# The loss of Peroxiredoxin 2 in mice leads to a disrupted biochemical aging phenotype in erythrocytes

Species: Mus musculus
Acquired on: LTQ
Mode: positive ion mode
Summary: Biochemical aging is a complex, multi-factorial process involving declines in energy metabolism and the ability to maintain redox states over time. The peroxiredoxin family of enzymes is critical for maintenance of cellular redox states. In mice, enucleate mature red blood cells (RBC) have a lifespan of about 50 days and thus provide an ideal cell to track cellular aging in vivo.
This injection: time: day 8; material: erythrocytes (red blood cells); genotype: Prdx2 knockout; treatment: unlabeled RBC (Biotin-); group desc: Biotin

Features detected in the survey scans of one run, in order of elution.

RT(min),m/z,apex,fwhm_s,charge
4.81,275.1,1.5e4,5,-
4.82,894.9,9.3e4,2,-
4.82,606.3,9.0e4,3,-
4.82,448.1,8.4e4,2,1
4.82,883.1,7.7e4,2,-
4.82,892.2,7.3e4,2,-
4.82,582.0,5.0e4,2,-
4.82,875.2,4.0e4,2,-
4.82,450.1,2.7e4,1,-
4.82,410.0,2.6e4,4,-
4.82,878.3,2.3e4,3,-
4.82,405.1,1.6e4,3,-
4.82,712.7,9.2e4,3,-
4.82,513.3,3.2e4,2,-
4.82,502.7,2.9e4,2,-
4.82,885.0,2.7e4,2,1
4.82,447.4,2.5e4,5,-
4.82,888.6,1.8e4,2,-
4.83,543.7,8.6e4,3,-
4.83,937.5,6.4e4,2,-
4.83,733.9,6.4e4,4,-
4.83,542.8,5.9e4,2,-
4.83,733.2,5.9e4,2,-
4.83,536.3,4.8e4,4,-
4.83,921.3,4.2e4,2,-
4.83,240.2,3.2e4,2,-
4.83,300.2,3.1e4,3,-
4.83,911.2,1.9e4,2,-
4.83,362.3,1.4e4,4,-
4.84,228.2,7.8e4,2,-
4.84,613.4,7.3e4,2,-
4.84,549.0,5.8e4,2,-
4.84,747.3,5.4e4,2,-
4.84,541.0,5.3e4,2,1
4.84,760.1,4.8e4,2,-
4.84,949.6,3.8e4,2,-
4.84,759.1,3.8e4,2,-
4.84,951.8,1.6e4,2,-
4.84,742.5,8.8e4,2,-
4.84,553.1,7.5e4,2,1
